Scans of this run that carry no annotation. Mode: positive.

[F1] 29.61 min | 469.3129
strong (>30%): 400.9384 451.7256
medium (5-30%): 325.1201 369.8757 386.9888 402.0831 407.3666 409.0934 410.9374 423.1812 425.1008 425.9191 439.2753 450.9782 452.4321
weak (<5%): 242.9653 256.9515 301.1416 310.8619 326.2331 329.0439 339.9070 352.9484 354.9571 399.2352 433.2260

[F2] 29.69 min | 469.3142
strong (>30%): 400.8659 451.2158
medium (5-30%): 325.0791 408.9442 410.7519 422.9382 423.7063 450.4911 452.2744
weak (<5%): 236.8630 256.7102 311.0408 311.9525 354.9986 360.6837 383.9325 385.0113 406.8668 411.2770 411.8653 444.8629 447.1410 459.7702

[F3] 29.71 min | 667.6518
strong (>30%): 275.3223 293.3447 294.3186 309.3504 311.2048 312.3079 354.3454 599.8700 650.5200
medium (5-30%): 192.2060 195.1258 207.2190 240.7798 284.3463 295.1808 355.3712 356.3818 374.3769 375.3877 496.1277 516.0867 523.7736 588.7038 599.1440 610.0957 631.3638 644.5353 649.6868

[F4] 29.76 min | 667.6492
strong (>30%): 293.3225 294.1755 311.3015 354.3829 598.8232
medium (5-30%): 162.9760 164.1759 193.1911 269.2333 275.2946 283.2234 295.0329 296.1401 312.3291 353.3598 355.3628 359.4113 408.0452 515.9823 569.4514 587.4031 588.5552 607.9478 620.9014 621.7611 646.3259 650.0684 657.9615

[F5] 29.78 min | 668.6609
strong (>30%): 283.2148 311.3319
medium (5-30%): 293.1744 295.3272 355.1346 356.3501 375.4575 516.0388 600.7004 601.3083 622.5950 650.2352 651.0827 659.6339
weak (<5%): 219.1420 233.0372 275.2305 296.2292 309.2741 424.0513 503.0400 532.4884 558.9489 564.7344 600.0483 606.5897 608.4145 610.5941

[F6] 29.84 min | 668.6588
strong (>30%): 283.2912 311.2578
medium (5-30%): 279.2606 293.2047 294.2932 295.3143 358.3292 583.1031 589.4893 600.7887 622.9076 650.9056
weak (<5%): 192.8764 245.9513 277.1765 357.3994 359.4111 375.2237 534.9488 583.9579 588.6874 595.3082 599.6371 608.7769 610.4986 638.9484 649.6926

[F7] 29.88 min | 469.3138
strong (>30%): 400.9430
medium (5-30%): 325.0444 338.9141 383.8140 401.8943 422.9374 425.1703 425.9662 450.5007 451.2809 452.1557 469.3145
weak (<5%): 123.1445 213.0076 293.3187 384.8596 390.9601 410.9640 423.8166 426.7776 433.4297 443.0478 449.3177

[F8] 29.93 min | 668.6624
strong (>30%): 283.2628 293.3206 311.3015 600.8074
medium (5-30%): 255.1713 276.2644 277.3392 294.2863 295.2024 309.2041 336.2754 354.2134 355.2570 356.3633 358.6507 503.1706 516.1513 582.9921 589.5460 609.0642 610.6365 621.8380 622.6169 646.2783 650.7278
weak (<5%): 195.1290 207.1396 626.7797

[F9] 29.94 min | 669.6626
strong (>30%): 295.2097 311.2618 312.3851 585.0181 601.9686 611.1299 623.8655 643.7264 646.8208 651.0996 652.5577
medium (5-30%): 276.1368 296.0627 375.8673 396.1433 482.6842 516.9869 525.2300 540.2347 547.5880 552.4037 590.5074 600.6783 601.2310 622.9969 634.5482 651.7244 661.4998

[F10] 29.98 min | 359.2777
strong (>30%): 165.0383 228.9828 290.9794 315.0597 341.2408
medium (5-30%): 121.0741 132.9984 145.0984 173.0032 176.9011 209.0886 214.8067 230.0915 242.9513 252.9887 263.2753 274.1172 275.0877 287.1747 291.9984 299.1032 315.9693 318.9802 336.0892 341.8673
weak (<5%): 167.1407 227.2250 301.3202

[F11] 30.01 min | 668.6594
strong (>30%): 283.3225 294.3444 295.2956 311.2031 358.3264
medium (5-30%): 255.1916 275.3235 276.2981 277.1713 293.2377 356.2437 357.2900 359.3491 496.1796 510.8875 516.1049 582.9550 596.5414 599.9030 600.8009 622.0031 622.7781 650.5787 651.4060
weak (<5%): 194.9503 354.4157 625.2276 659.6890

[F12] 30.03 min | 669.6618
strong (>30%): 283.3259 284.2544 311.3358 312.3484 516.9315 601.8763 611.5685 623.8122 661.4632
medium (5-30%): 179.0514 195.1322 335.2313 358.3695 396.7688 413.3194 504.1797 512.2718 513.4979 533.9666 537.6853 540.0422 590.5853 601.0001 608.7695 609.8100 634.3138 651.4953 652.4075

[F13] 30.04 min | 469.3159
strong (>30%): 400.8449 451.3187
medium (5-30%): 213.1495 304.9589 310.9288 325.0300 329.1605 338.8999 342.7729 383.9395 401.9866 408.9114 422.9772 423.8617 425.0496 425.7923 451.9409 452.5210 460.1475
weak (<5%): 226.1473 264.9493 326.1458 328.4083 384.9613 410.2391 411.2326 422.1462 441.4160

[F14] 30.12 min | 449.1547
strong (>30%): 236.0455 380.8245 431.2770
medium (5-30%): 133.0265 254.2009 320.2001 323.2680 354.9101 362.1362 364.8710 388.8968 393.3921 394.9541 403.0943 430.3659 432.3151 433.2317
weak (<5%): 155.0482 187.0370 286.2381 289.1273 308.2290 332.0424 362.7723 375.4065 390.9578 397.4903 421.2286

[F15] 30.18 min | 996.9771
strong (>30%): 666.5950
medium (5-30%): 667.6039 668.6331 978.6415
weak (<5%): 665.7827 669.5992

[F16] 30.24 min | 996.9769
strong (>30%): 666.5823 667.5796
medium (5-30%): 668.6487 669.6202
weak (<5%): 978.6422 979.6514

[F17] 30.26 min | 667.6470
strong (>30%): 293.1917 294.2716 311.2707 354.3429 598.8669 599.8685 649.6792
medium (5-30%): 197.1376 198.2184 207.2212 245.1865 275.2365 283.2889 284.2375 310.2833 312.2705 353.4072 359.3109 499.5466 508.6851 516.1408 563.5060 582.9136 597.0480 607.2316 620.7647 621.2801 621.9223

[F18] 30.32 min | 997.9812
strong (>30%): 667.6520 668.5989
medium (5-30%): 666.5864 669.5647 670.6169 980.6024

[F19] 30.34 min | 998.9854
strong (>30%): 667.6264 668.6624 669.5895
medium (5-30%): 666.6559 670.5882 671.7219 981.8181
weak (<5%): 980.6802

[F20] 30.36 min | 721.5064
strong (>30%): 652.9155
medium (5-30%): 227.1313 297.2281 638.5911 646.8071 675.4644 702.2197
weak (<5%): 437.1818

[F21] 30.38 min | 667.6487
strong (>30%): 293.2854 295.2134 311.3758 312.2778 599.0985 599.9623 621.8323 649.9183
medium (5-30%): 163.1893 249.0866 276.0535 283.2265 284.2520 354.3186 355.3668 374.3697 375.4091 516.1036 582.4069 588.7327 591.7772 609.7731 623.2249 624.7665 651.1419 667.6393
weak (<5%): 180.0909 631.4546

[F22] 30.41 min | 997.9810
strong (>30%): 666.6103 667.6312 668.6045
medium (5-30%): 669.6188 670.6555 980.7542

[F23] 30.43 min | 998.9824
strong (>30%): 667.6902 668.6053 669.5862
medium (5-30%): 666.4744 666.9792 670.5078 671.6161 981.5300
weak (<5%): 930.3820

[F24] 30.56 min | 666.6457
strong (>30%): 283.3251 293.2572 309.3531 311.2926 598.7731
medium (5-30%): 275.3314 400.1462 453.2735 587.6044 592.1797 597.8193 610.3608 620.7094 624.2924 648.2398 649.2730
weak (<5%): 197.0463 205.0432 307.1449 577.9453 578.6812 608.5956 627.9533 629.2326

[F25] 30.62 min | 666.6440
strong (>30%): 283.2382 293.2688 309.2915 311.2256 598.9009
medium (5-30%): 275.1951 291.3259 297.2917 353.3132 408.8944 538.3595 583.8756 587.7211 597.9830 606.8214 608.6338 619.9211 621.0882 648.0928 648.9198
weak (<5%): 350.4135 358.1413 453.2294 477.8690 562.9455 580.9587 605.4985 647.1288

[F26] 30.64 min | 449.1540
strong (>30%): 235.9810 380.7938 430.9938
medium (5-30%): 254.2952 318.1912 319.9373 388.9775 391.1100 393.3604 402.9966 413.0002 430.1262 431.9547 432.9983
weak (<5%): 160.9543 239.1373 275.3192 363.9586 371.0522 380.1341 381.3970 381.9962 406.7479 440.1449

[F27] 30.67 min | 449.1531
strong (>30%): 236.0495 380.9616 431.0093
medium (5-30%): 133.0817 211.2682 254.3125 364.0000 367.0044 393.3636 403.0150 404.7734 431.9112 432.4824 433.1299
weak (<5%): 285.3236 322.3111 335.7785 369.4151 388.9142 389.9614 390.9438 413.1740

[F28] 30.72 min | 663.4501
strong (>30%): 607.2297
medium (5-30%): 283.2567 551.3171 594.8959 645.5193
weak (<5%): 595.7423 602.7938 616.9186 617.6605 618.3385 652.4732

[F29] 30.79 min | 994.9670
strong (>30%): 665.6712
medium (5-30%): 667.6366 926.7156 976.9494 978.1310
weak (<5%): 906.7607

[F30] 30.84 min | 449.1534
strong (>30%): 235.9978
medium (5-30%): 380.8484 389.0582 403.0205 430.7685 431.3946 433.0557
weak (<5%): 239.2675 254.3161 283.1531 319.9428 363.9734 366.7331 367.2703 382.1377 389.9655 390.8216 404.9957 413.0836 430.2383 432.4413

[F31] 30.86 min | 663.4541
strong (>30%): 607.2211
medium (5-30%): 551.1962 594.6939 602.7990 616.8149 617.9026
weak (<5%): 495.1870 595.9192 645.8182

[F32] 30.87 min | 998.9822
strong (>30%): 667.7537 668.5581 669.6786 930.7291
medium (5-30%): 666.7195 670.8836 671.6204 749.4076 822.4616 893.5026 919.7801 950.4069 952.6787
weak (<5%): 370.4546 398.0909 670.2728 672.6364 781.9568 845.3166 892.8182 916.4546 981.0000

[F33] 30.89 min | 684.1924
strong (>30%): 341.0107 428.9453
medium (5-30%): 267.0513 355.0791 598.8625 615.7894 616.7527 637.8274 665.9255
weak (<5%): 207.2343 221.1001 227.1910 281.1362 325.0793 633.9073 641.0251 660.7761 665.3483 666.6159

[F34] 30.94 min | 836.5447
strong (>30%): 651.4006 768.8158
medium (5-30%): 679.6458 706.7880 767.8337 776.0994 777.6683 789.5460 790.8355 826.7031
weak (<5%): 268.9615 283.0422 564.5928 582.3607 601.4887 604.6836 687.8655 750.5083 751.6717 776.6739 791.5007 792.8721 793.4168 817.4975 818.8152 820.5009

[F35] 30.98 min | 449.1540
strong (>30%): 236.0903
medium (5-30%): 318.9329 380.8851 402.9364 430.8957
weak (<5%): 320.0090 389.1132 390.9987 404.8554 431.7062 433.0674

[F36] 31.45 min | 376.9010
strong (>30%): 214.9385 228.8337 232.8546 243.0202 246.9906 358.8240
medium (5-30%): 330.8591 346.9064
weak (<5%): 212.8233 226.0460 231.0009 261.0060 317.1810 318.7475 321.0956

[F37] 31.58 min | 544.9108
strong (>30%): 386.9516 400.9124
medium (5-30%): 415.0273 476.9561 484.8192 498.8540 515.1989 526.4934
weak (<5%): 321.2303 332.2188 414.0447 462.8524 502.9620 510.9092 516.4271 521.4700 527.4575 529.4942

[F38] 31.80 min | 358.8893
strong (>30%): 228.8151
medium (5-30%): 214.9204 270.0217 298.1697 299.0155 341.0171
weak (<5%): 269.0122 340.2245 350.1982

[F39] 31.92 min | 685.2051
strong (>30%): 340.9453 342.0225 428.9956 429.9956
medium (5-30%): 356.0394 358.8187 508.8549 662.9257 676.9888
weak (<5%): 355.0872 472.0420 513.1818 517.9091 624.6826 640.9538 667.3206

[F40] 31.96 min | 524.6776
strong (>30%): 312.0795 506.5922
medium (5-30%): 310.9921 325.1416 379.9017 406.0784 419.8640 456.0744 463.8275 464.9775 477.8607 489.1342 496.3110 501.0336 507.1388
weak (<5%): 360.7692 387.9091 460.9091 508.7273

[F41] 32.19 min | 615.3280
strong (>30%): 546.8307 568.9315 596.8127
medium (5-30%): 288.8653 355.3636 356.1315 374.0909 399.1385 401.0488 401.8285 530.0000 541.8182 542.4969 547.6429 555.9091 578.5054 593.8680 597.6813
weak (<5%): 454.8182 557.8182 570.9091 593.2728

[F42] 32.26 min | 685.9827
strong (>30%): 341.0453 429.0160 430.0164 431.0888
medium (5-30%): 222.8572 281.1270 341.9995 342.9466 354.9296 356.1205 370.7789 647.4076 679.4067
weak (<5%): 267.0503 356.9566 360.8634 446.7789 587.0429 618.1432 626.7714 641.8571 668.1355

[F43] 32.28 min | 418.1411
strong (>30%): 351.0186 359.0291 371.9027 373.6927 399.8577
medium (5-30%): 204.9989 257.8182 270.0391 300.0453 320.0835 330.0891 382.0909
weak (<5%): 134.0909 397.9091

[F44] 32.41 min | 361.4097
strong (>30%): 343.1384
medium (5-30%): 232.9609 288.9606 293.0075 302.3190 316.8165 317.9626 340.8145 344.0415
weak (<5%): 276.9091 305.9091 314.8182 315.8182

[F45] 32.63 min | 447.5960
strong (>30%): 431.0253
medium (5-30%): 378.9264 386.7913 387.8617 416.8201 429.1570
weak (<5%): 343.1026 379.8123 400.9633 401.8520 438.3198

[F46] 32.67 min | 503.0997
strong (>30%): 280.9588 415.0320
medium (5-30%): 221.1069 298.8297 341.0375
weak (<5%): 435.8510 442.7954 456.9406 484.9536

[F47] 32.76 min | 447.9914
strong (>30%): 401.9182 432.0667
medium (5-30%): 275.0984 379.8873 388.2299 388.8849 411.9241 417.4441 427.6776 430.0988 431.0072
weak (<5%): 328.1818

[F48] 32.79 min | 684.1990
strong (>30%): 428.9706
medium (5-30%): 341.0539 355.1191
weak (<5%): 266.9898 280.9988 445.0554 602.0793 635.3201 638.1873 674.5358

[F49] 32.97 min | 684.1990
strong (>30%): 341.0973 428.9433
medium (5-30%): 355.0533
weak (<5%): 221.0926 267.0020 666.8876

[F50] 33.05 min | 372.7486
strong (>30%): 344.2252 355.1150 356.0276 357.0988
medium (5-30%): 146.9982 236.9179 312.9091 314.0910 329.1422 330.2727 331.0515 354.1023 366.4369
weak (<5%): 214.8182 217.0909 241.0909 247.0000

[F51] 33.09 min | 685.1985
strong (>30%): 428.9659 430.0704
medium (5-30%): 281.2296 341.0214 342.0472 355.0783 356.1474 616.8170 618.9976
weak (<5%): 222.1356 359.6855 627.8610 666.7723 667.5922

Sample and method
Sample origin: Mus musculus
Instrument: LTQ-FT Thermo Scientific
Genotype: wild type
Method: TG positive mode LC-MS, LTQ ion trap
Material: hepatocyte lipid droplets
Treatment: fed high-fat diet
Study: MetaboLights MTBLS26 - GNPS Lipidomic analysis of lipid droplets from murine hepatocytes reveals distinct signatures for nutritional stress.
